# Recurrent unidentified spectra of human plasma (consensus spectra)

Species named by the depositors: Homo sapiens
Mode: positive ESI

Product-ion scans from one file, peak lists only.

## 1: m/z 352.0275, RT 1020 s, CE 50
strong (>30%): 56.964 134.012 178.017 180.033 196.028 198.043 224.023
medium (5-30%): 72.080 81.069 84.959 97.991 116.001 160.006 162.022 193.990 206.012 208.028 242.033

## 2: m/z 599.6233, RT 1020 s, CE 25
strong (>30%): 86.097 136.076 191.066
medium (5-30%): 76.039 88.039 156.029 173.056 173.128 201.123 229.118
weak (<5%): 87.100 102.055 110.024 223.108 304.151

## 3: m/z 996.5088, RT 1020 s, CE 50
strong (>30%): 70.066 84.081 86.097 110.072 129.103
medium (5-30%): 84.045 101.071 102.055 157.098 167.082 176.118 183.150 239.114 240.135 251.151 267.109 335.208 462.283

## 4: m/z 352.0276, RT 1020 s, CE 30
strong (>30%): 224.023
medium (5-30%): 72.080 206.012 229.028 242.033 247.039 265.049 287.985 305.995

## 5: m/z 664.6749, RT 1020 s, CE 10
strong (>30%): 664.675
weak (<5%): 104.053 150.059 261.090 279.101 614.991 615.326 615.661

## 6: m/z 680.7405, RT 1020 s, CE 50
strong (>30%): 70.064 84.043 84.079 86.095 102.053 110.070 129.101 173.091
medium (5-30%): 101.070 112.086 115.085 155.080 157.096 175.118 183.148 201.086 207.148 246.155

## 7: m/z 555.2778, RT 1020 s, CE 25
strong (>30%): 555.277
weak (<5%): 86.094 257.979 511.242

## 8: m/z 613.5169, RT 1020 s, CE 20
strong (>30%): 70.065 86.097 102.055 187.071 197.128 215.139 368.650 421.186 550.049 550.229 550.300 571.321 571.572 609.914 610.115 610.315 610.515
medium (5-30%): 290.146

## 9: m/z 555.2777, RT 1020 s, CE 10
strong (>30%): 555.276
weak (<5%): 554.943

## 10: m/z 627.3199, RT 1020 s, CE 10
strong (>30%): 627.319

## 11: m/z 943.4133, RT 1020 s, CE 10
strong (>30%): 943.412

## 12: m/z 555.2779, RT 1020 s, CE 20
strong (>30%): 555.276
weak (<5%): 257.979

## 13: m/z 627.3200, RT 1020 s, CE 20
strong (>30%): 627.320

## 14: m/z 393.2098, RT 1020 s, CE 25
strong (>30%): 393.210
medium (5-30%): 224.023 247.039 265.049 287.984 329.011
weak (<5%): 132.044 206.012 229.028 242.033 257.980 261.066 263.081 266.044 305.995 311.001 330.008 376.108

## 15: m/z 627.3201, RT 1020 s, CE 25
strong (>30%): 627.320

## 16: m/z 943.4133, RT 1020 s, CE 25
strong (>30%): 771.364 943.412
medium (5-30%): 257.980 655.270 672.296 772.367 844.344
weak (<5%): 80.948

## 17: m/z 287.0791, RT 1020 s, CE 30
strong (>30%): 155.033
medium (5-30%): 59.048 138.032 240.910 287.079
weak (<5%): 84.959 134.059 222.899 224.023

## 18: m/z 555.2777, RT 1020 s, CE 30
strong (>30%): 555.277
weak (<5%): 207.052 233.068 251.078 257.979 277.094 291.110 321.121 335.137 379.163 467.216 511.242

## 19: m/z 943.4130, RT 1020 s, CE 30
strong (>30%): 672.296 771.364 844.344 943.412
medium (5-30%): 257.981 311.132 483.221 511.212 627.275 655.269 673.299 772.367 845.347
weak (<5%): 624.296

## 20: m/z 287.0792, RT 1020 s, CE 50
strong (>30%): 56.964 84.959 102.969
medium (5-30%): 59.048 120.980 134.059 138.994 148.898 155.033 166.909 178.017 178.999 184.920 193.990 196.028 198.044 205.015 223.087

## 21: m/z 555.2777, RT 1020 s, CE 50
strong (>30%): 163.026 189.041 207.052 233.068 251.079 277.094
medium (5-30%): 56.962 80.945 86.094 110.069 118.999 137.010 177.041 181.036 221.068 247.084 265.094 291.110

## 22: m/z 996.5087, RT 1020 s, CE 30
strong (>30%): 70.066 84.081 86.097 110.072 129.103 150.059 183.150 187.072 211.145 261.091 268.166 335.208 397.208 462.282 490.277 526.251 619.320 675.302

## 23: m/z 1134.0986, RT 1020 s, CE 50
strong (>30%): 70.065 86.096 173.128 201.123
medium (5-30%): 72.081 84.044 101.071 112.087 115.087 128.107 129.066 129.102 159.092 183.149 211.144 226.118 240.134 258.145

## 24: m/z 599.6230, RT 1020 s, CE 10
strong (>30%): 191.064 599.622
medium (5-30%): 574.612 574.946 575.280 593.619 593.953
weak (<5%): 76.036 86.094 173.053 192.067 304.148 536.270 536.604 568.609 568.942 575.614 594.288

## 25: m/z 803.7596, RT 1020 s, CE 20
strong (>30%): 173.128 226.118 244.129 297.192 325.186 343.197
medium (5-30%): 115.086 143.081 199.107 201.123 245.132 315.202 326.190 382.208 400.219 413.266 469.240 582.323

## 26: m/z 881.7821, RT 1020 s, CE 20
strong (>30%): 263.136 881.781
medium (5-30%): 70.062 257.978 264.140 527.739 528.241 577.273 577.775 816.875 817.376
weak (<5%): 86.093 400.195 421.699 480.207 506.298 732.343 817.877

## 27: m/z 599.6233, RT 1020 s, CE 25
strong (>30%): 86.094 136.073 191.064
medium (5-30%): 76.037 87.097 88.037 156.027 173.053 192.068 229.116 304.148
weak (<5%): 243.132

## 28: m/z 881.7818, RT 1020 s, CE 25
strong (>30%): 263.137
medium (5-30%): 70.062 86.057 86.093 110.068 129.099 264.140 480.207 527.739 528.240 577.273 577.776 731.840 732.342 816.875 817.376 817.878 881.781

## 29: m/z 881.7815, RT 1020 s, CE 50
strong (>30%): 70.062 110.068
medium (5-30%): 72.078 86.057 86.093 129.099 143.079 171.074 209.100 213.084 263.137 310.137 350.144 352.123
weak (<5%): 127.084 235.116 253.090 421.181

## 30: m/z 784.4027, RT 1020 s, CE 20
strong (>30%): 784.403
medium (5-30%): 473.718 474.220 730.393 730.728
weak (<5%): 86.097 173.092 184.073 201.087 421.187 474.720 517.234 612.839 663.688 664.024 701.383 701.717 731.063

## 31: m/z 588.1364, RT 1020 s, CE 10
strong (>30%): 588.136
medium (5-30%): 173.092 201.087 585.136 585.301 585.469 585.636 585.802
weak (<5%): 579.129 582.299 585.969 586.136

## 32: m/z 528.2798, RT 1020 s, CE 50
strong (>30%): 86.096 110.071
medium (5-30%): 60.044 132.101 159.091 166.061 173.128 223.155 234.123 251.150 296.150 324.146
weak (<5%): 87.099 178.133 437.229

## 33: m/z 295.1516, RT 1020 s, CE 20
strong (>30%): 123.042 181.083 295.151
medium (5-30%): 90.977 137.057 164.920 195.099 231.898 237.110 249.909 254.949 271.999
weak (<5%): 80.948 134.012 226.954 230.973 244.965 248.984

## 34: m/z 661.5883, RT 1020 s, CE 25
strong (>30%): 86.094 129.100 263.137 488.229 488.563 544.919 545.253 545.588
medium (5-30%): 70.063 72.078 86.058 157.095 171.074 449.759 480.207 488.896 492.302 577.275

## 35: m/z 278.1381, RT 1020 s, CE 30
strong (>30%): 256.125 278.138
medium (5-30%): 59.048 169.932 183.010 207.054 213.922 233.070 234.112 251.080 255.031
weak (<5%): 168.072 183.077 190.085 205.090 212.098 231.933 237.908

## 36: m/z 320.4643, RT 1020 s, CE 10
strong (>30%): 72.081 305.129
medium (5-30%): 118.086 120.081 173.056 255.874 255.987 273.885 273.998 278.892 278.912 279.053 292.129 296.863 296.923 297.064 298.059 302.121

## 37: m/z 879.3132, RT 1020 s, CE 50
strong (>30%): 227.064 238.080 245.090 249.048 266.075 353.107 367.123 374.133 470.150
medium (5-30%): 70.066 252.060 284.086 292.091 350.096 356.106 395.118 413.129 453.123

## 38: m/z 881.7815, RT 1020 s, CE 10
strong (>30%): 881.781
weak (<5%): 877.111

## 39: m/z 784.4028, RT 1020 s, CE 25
strong (>30%): 201.087 473.719 474.220 784.403
medium (5-30%): 86.097 129.102 173.092 421.186 474.720 517.235 517.735 612.837 681.368 701.382 701.717 730.394 730.727 736.293

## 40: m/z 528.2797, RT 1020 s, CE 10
strong (>30%): 528.279
medium (5-30%): 86.096 132.101 245.186 453.727 454.228 462.732 463.233 519.274
weak (<5%): 332.217 444.721 448.734 463.735 504.965 519.776

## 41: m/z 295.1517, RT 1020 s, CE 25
strong (>30%): 123.041 181.083 295.151
medium (5-30%): 80.948 84.960 90.977 134.012 137.003 137.057 164.920 226.954 230.973 231.898 237.110 244.965 248.984 249.909 254.949

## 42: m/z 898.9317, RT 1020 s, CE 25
strong (>30%): 86.092 136.072 304.147 665.826 738.354 747.358 898.930
medium (5-30%): 129.098 191.063 229.115 251.099 277.152 656.820 733.361 738.855 747.860 803.900 861.414

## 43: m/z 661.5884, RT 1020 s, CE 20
strong (>30%): 544.919 545.253 545.587
medium (5-30%): 86.094 129.100 157.095 263.137 449.758 450.259 488.229 488.563 492.303 492.804 497.294 506.300 506.802 545.922 577.275

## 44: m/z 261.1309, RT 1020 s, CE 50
strong (>30%): 55.933 56.964 84.959 93.057 165.923
medium (5-30%): 102.969 111.891 129.902 133.017 141.022 143.881 147.912 167.986 183.934 187.027 193.918 197.048 261.131

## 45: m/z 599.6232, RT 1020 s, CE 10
strong (>30%): 191.066
medium (5-30%): 76.039 86.097 173.056 192.070 304.150 599.624
weak (<5%): 229.118

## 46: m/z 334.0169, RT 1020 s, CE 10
strong (>30%): 287.985 311.001
medium (5-30%): 269.974 292.990 305.995 312.004 329.011
weak (<5%): 334.017

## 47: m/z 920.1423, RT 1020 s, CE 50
strong (>30%): 70.066
medium (5-30%): 72.081 84.045 86.097 120.081 171.113 173.129 175.119 181.098 183.124 199.108 200.151 211.119 228.146 255.146 272.172 299.219 327.214

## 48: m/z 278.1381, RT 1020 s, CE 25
strong (>30%): 278.138
medium (5-30%): 213.922 256.125
weak (<5%): 59.048 80.947 149.023 169.932 183.010 214.922 231.933 233.070 234.112 236.938 237.021 237.908 251.081 255.031 255.882

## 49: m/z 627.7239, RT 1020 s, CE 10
strong (>30%): 201.087 627.724

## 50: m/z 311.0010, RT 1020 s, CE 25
strong (>30%): 85.028 206.012 224.023 287.985
medium (5-30%): 84.960 89.060 121.101 201.948 203.903 208.028 242.034 246.905 247.039 251.128 269.975 287.891 288.929 305.996

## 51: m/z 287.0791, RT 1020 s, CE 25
strong (>30%): 155.033
medium (5-30%): 59.048 240.910 287.079

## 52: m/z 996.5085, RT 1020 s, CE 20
strong (>30%): 996.508
medium (5-30%): 186.077 204.087 221.129 249.124 274.092 348.192 490.277 619.318 675.302 676.304 732.403 762.332 764.429 764.932 857.963
weak (<5%): 292.103 857.462

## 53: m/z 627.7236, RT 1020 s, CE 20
strong (>30%): 173.092 201.087
medium (5-30%): 86.097 102.055 155.081 174.096 187.071 202.091 314.171 368.651 421.186 473.718 550.229
weak (<5%): 290.146 474.221 551.234

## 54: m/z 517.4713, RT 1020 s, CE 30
strong (>30%): 86.095 120.079 129.101 136.074 316.150
medium (5-30%): 70.063 74.058 84.043 84.079 101.069 110.070 187.106 226.154 227.101 257.980 352.162 500.483 511.289

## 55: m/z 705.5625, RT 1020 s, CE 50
strong (>30%): 70.066 84.045 86.097 102.055 110.072 173.092
medium (5-30%): 84.081 101.071 110.060 129.103 131.118 155.082 175.119 183.150 192.102 201.087 215.139 246.156

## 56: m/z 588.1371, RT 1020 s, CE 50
strong (>30%): 70.065 84.045 86.097 102.055 110.072 173.092
medium (5-30%): 84.081 101.071 110.060 115.087 129.102 131.118 155.081 183.150 192.102 197.129 215.139 246.157

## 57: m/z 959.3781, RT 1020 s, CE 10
strong (>30%): 959.377
weak (<5%): 148.363 148.385 148.399 178.228 941.369

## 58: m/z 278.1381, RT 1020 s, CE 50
strong (>30%): 55.933 56.964 59.048 119.001 137.012 163.027 169.932 207.054
medium (5-30%): 84.959 113.869 133.016 138.984 177.043 181.038 189.043 203.938 233.070 251.080

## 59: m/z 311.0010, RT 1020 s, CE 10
strong (>30%): 247.039 265.050 287.985 288.928 305.995 311.001
medium (5-30%): 224.023 229.028 246.905 268.954 269.958 269.974 270.886 270.951 283.175 286.964 287.889 292.990

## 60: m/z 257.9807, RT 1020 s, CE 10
strong (>30%): 257.981
medium (5-30%): 194.019 217.005
weak (<5%): 62.981 126.943 195.022 215.997 234.993 235.015 235.870 235.913 236.023 240.152

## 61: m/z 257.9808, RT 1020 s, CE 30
strong (>30%): 62.981 84.960 125.936 193.990 194.019
medium (5-30%): 56.965 89.059 102.970 106.065 120.981 132.044 155.034 166.024 192.911 198.001 217.005 225.886 235.015

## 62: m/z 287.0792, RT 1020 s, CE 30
strong (>30%): 155.034
medium (5-30%): 84.959 240.910 287.079
weak (<5%): 177.007

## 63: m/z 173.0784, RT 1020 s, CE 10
strong (>30%): 173.078
medium (5-30%): 148.977 150.014
weak (<5%): 130.966 131.930 149.940 149.979 166.988

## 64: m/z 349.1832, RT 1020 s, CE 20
strong (>30%): 349.183
weak (<5%): 256.895 274.906

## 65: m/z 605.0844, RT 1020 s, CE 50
strong (>30%): 70.065 84.045 84.081 86.097 102.055 110.072 173.092 229.155
medium (5-30%): 101.071 129.102 131.118 155.082 157.097 201.087 215.139 240.134 264.269 267.109

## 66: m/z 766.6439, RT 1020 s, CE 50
strong (>30%): 70.065 84.045 84.081 86.097 101.071 110.072 129.102 215.139
medium (5-30%): 102.055 112.087 115.087 129.066 183.149 187.072 197.129 240.134 267.109 273.120

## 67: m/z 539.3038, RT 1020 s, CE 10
strong (>30%): 539.304
weak (<5%): 538.762

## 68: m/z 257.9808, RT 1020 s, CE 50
strong (>30%): 56.964 62.981 84.959 106.065
medium (5-30%): 51.939 55.934 57.069 93.057 102.970 120.980 125.935 132.044 165.995 176.938 192.911 193.990 198.001 234.952

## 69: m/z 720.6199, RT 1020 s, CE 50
strong (>30%): 70.065 74.024 84.045 84.081 86.097 102.055 110.072 166.053 173.092 201.087 213.087
medium (5-30%): 56.050 75.027 101.071 129.102 155.082 183.149 195.077

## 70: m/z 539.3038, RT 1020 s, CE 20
strong (>30%): 539.304

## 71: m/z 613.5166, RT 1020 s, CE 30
strong (>30%): 70.065 84.045 86.097 101.071 102.055 197.129 215.139 421.186
medium (5-30%): 84.081 115.087 129.102 159.077 183.149 187.072 225.124 290.146 353.182 550.229

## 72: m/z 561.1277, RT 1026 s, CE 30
strong (>30%): 86.096 102.055 129.102 173.092 201.087
medium (5-30%): 70.065 84.044 84.081 101.071 110.071 131.118 155.081 197.128 215.139 242.150 246.156 324.666 391.861

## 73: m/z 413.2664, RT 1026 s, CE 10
strong (>30%): 413.266
weak (<5%): 271.154 349.856 389.992 397.295

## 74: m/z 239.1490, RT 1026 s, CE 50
strong (>30%): 56.965 84.959 89.060
medium (5-30%): 55.054 55.934 67.054 70.065 72.937 79.054 81.070 90.947 91.054 102.970 120.980 174.985 192.911 198.001 210.922
